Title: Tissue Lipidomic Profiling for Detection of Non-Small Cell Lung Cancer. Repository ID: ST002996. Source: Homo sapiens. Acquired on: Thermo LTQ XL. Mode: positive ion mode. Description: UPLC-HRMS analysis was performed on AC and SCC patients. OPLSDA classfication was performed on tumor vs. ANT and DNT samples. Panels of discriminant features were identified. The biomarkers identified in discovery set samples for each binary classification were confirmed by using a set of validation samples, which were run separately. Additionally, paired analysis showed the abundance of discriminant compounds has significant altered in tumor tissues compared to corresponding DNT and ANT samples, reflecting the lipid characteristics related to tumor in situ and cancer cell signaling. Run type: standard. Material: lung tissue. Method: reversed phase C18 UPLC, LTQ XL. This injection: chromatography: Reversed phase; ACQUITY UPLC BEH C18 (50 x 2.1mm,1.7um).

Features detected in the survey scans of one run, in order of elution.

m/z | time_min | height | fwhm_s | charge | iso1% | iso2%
102.1302 | 8.67 | 1.6e3 | 39 | - | - | -
138.0900 | 8.67 | 1.5e3 | 29 | - | - | -
289.2261 | 8.67 | 1.3e3 | 27 | - | - | -
144.0641 | 8.67 | 9.7e2 | 19 | - | - | -
708.5048 | 8.71 | 1.7e4 | 17 | 1 | 36 | 10
680.4743 | 8.71 | 8.1e3 | 22 | 1 | 55 | -
709.5075 | 8.71 | 7.4e3 | 19 | 1 | 24 | -
755.4872 | 8.71 | 1.2e3 | 29 | - | - | -
437.3465 | 8.75 | 2.9e3 | 49 | - | - | -
79.0214 | 8.75 | 2.8e3 | 22 | - | - | -
663.4461 | 8.75 | 2.1e3 | 17 | - | - | -
205.0868 | 8.75 | 1.4e3 | 19 | - | - | -
392.2885 | 8.79 | 4.8e3 | 41 | - | - | -
104.1138 | 8.79 | 2.0e3 | 31 | - | - | -
132.0642 | 8.79 | 1.7e3 | 22 | - | - | -
189.3154 | 8.79 | 1.2e3 | 19 | - | - | -
60.0434 | 8.83 | 2.2e4 | 36 | - | - | -
218.1387 | 8.83 | 3.9e3 | 24 | - | - | -
167.0133 | 8.83 | 3.7e3 | 60 | - | - | -
429.8797 | 8.83 | 3.1e3 | 22 | - | - | -
619.0226 | 8.83 | 2.4e3 | 24 | - | - | -
88.5505 | 8.83 | 2.0e3 | 32 | - | - | -
339.3418 | 8.83 | 2.0e3 | 15 | - | - | -
72.0797 | 8.87 | 6.3e3 | 48 | - | - | -
168.1236 | 8.87 | 4.0e3 | 24 | - | - | -
127.1222 | 8.87 | 3.9e3 | 14 | - | - | -
332.1464 | 8.87 | 2.7e3 | 90 | - | - | -
490.4208 | 8.87 | 2.1e3 | 17 | - | - | -
104.1057 | 8.87 | 1.5e3 | 27 | - | - | -
238.0487 | 8.87 | 1.4e3 | 41 | - | - | -
369.3483 | 8.91 | 1.3e4 | 17 | 1 | 28 | -
105.0411 | 8.91 | 9.5e3 | 14 | - | - | -
79.9886 | 8.91 | 8.2e3 | 14 | - | - | -
158.9626 | 8.91 | 4.7e3 | 46 | - | - | -
121.1244 | 8.91 | 3.7e3 | 44 | - | - | -
125.9849 | 8.91 | 3.4e3 | 41 | - | - | -
172.1326 | 8.91 | 2.6e3 | 14 | - | - | -
384.3585 | 8.91 | 2.2e3 | 19 | - | - | -
460.2651 | 8.91 | 1.9e3 | 34 | - | - | -
142.9371 | 8.91 | 1.8e3 | 56 | - | - | -
90.9755 | 8.95 | 2.1e4 | 58 | - | - | -
197.3297 | 8.95 | 7.5e3 | 27 | - | - | -
494.5676 | 8.95 | 3.4e3 | 17 | - | - | -
191.0585 | 8.95 | 1.9e3 | 17 | - | - | -
120.0432 | 8.99 | 1.5e4 | 35 | - | - | -
96.0466 | 8.99 | 9.0e3 | 24 | - | - | -
406.3303 | 8.99 | 6.0e3 | 35 | - | - | -
324.2190 | 8.99 | 2.9e3 | 22 | - | - | -
74.0590 | 9.03 | 6.7e3 | 21 | - | - | -
240.1785 | 9.03 | 4.3e3 | 12 | - | - | -
133.1043 | 9.03 | 2.6e3 | 12 | - | - | -
157.1322 | 9.03 | 2.0e3 | 49 | - | - | -
197.3259 | 9.07 | 1.5e4 | 12 | - | - | -
180.1004 | 9.07 | 2.3e3 | 60 | - | - | -
538.4647 | 9.11 | 7.2e3 | 16 | - | - | -
60.0798 | 9.11 | 6.3e3 | 35 | - | - | -
62.2783 | 9.11 | 5.0e3 | 14 | - | - | -
199.2319 | 9.11 | 4.3e3 | 28 | - | - | -
146.0798 | 9.11 | 3.7e3 | 35 | - | - | -
384.3332 | 9.11 | 3.1e3 | 14 | - | - | -
78.0903 | 9.15 | 4.7e4 | 19 | - | - | -
88.1109 | 9.15 | 1.4e4 | 38 | - | - | -
581.5357 | 9.15 | 1.1e4 | 14 | 1 | 26 | -
508.5760 | 9.15 | 1.0e4 | 19 | - | - | -
538.4742 | 9.15 | 1.0e4 | 16 | - | - | -
273.4881 | 9.15 | 9.6e3 | 33 | - | - | -
429.8664 | 9.15 | 7.7e3 | 23 | - | - | -
609.5772 | 9.15 | 7.3e3 | 21 | - | - | -
218.1370 | 9.15 | 6.8e3 | 68 | - | - | -
239.1469 | 9.15 | 6.3e3 | 24 | - | - | -
115.1218 | 9.15 | 6.0e3 | 31 | - | - | -
59.0601 | 9.15 | 5.5e3 | 16 | - | - | -
241.8011 | 9.15 | 5.1e3 | 14 | - | - | -
189.3388 | 9.15 | 4.9e3 | 16 | - | - | -
214.0877 | 9.15 | 4.7e3 | 26 | - | - | -
401.3715 | 9.15 | 4.7e3 | 26 | - | - | -
189.3358 | 9.15 | 4.6e3 | 19 | - | - | -
189.3510 | 9.15 | 4.5e3 | 16 | - | - | -
189.3309 | 9.15 | 4.4e3 | 19 | - | - | -
189.3446 | 9.15 | 4.3e3 | 16 | - | - | -
326.2660 | 9.15 | 4.2e3 | 55 | - | - | -
189.3578 | 9.15 | 4.2e3 | 16 | - | - | -
189.3474 | 9.15 | 4.0e3 | 26 | - | - | -
240.1427 | 9.15 | 4.0e3 | 38 | - | - | -
189.3335 | 9.15 | 3.8e3 | 19 | - | - | -
110.0588 | 9.15 | 3.7e3 | 71 | - | - | -
70.7845 | 9.15 | 3.4e3 | 26 | - | - | -
60.4505 | 9.15 | 3.4e3 | 21 | - | - | -
189.3616 | 9.15 | 3.3e3 | 28 | - | - | -
189.3274 | 9.15 | 3.3e3 | 19 | - | - | -
623.5836 | 9.15 | 2.9e3 | 16 | - | - | -
116.1057 | 9.15 | 2.8e3 | 74 | - | - | -
189.3718 | 9.15 | 2.7e3 | 12 | - | - | -
69.6357 | 9.15 | 2.7e3 | 19 | - | - | -
189.3684 | 9.15 | 2.7e3 | 14 | - | - | -
189.3095 | 9.15 | 2.6e3 | 16 | - | - | -
189.3218 | 9.15 | 2.4e3 | 16 | - | - | -
88.5518 | 9.15 | 2.3e3 | 35 | - | - | -
564.5099 | 9.19 | 3.2e4 | 19 | 1 | 37 | 9
197.3299 | 9.19 | 2.0e4 | 9 | - | - | -
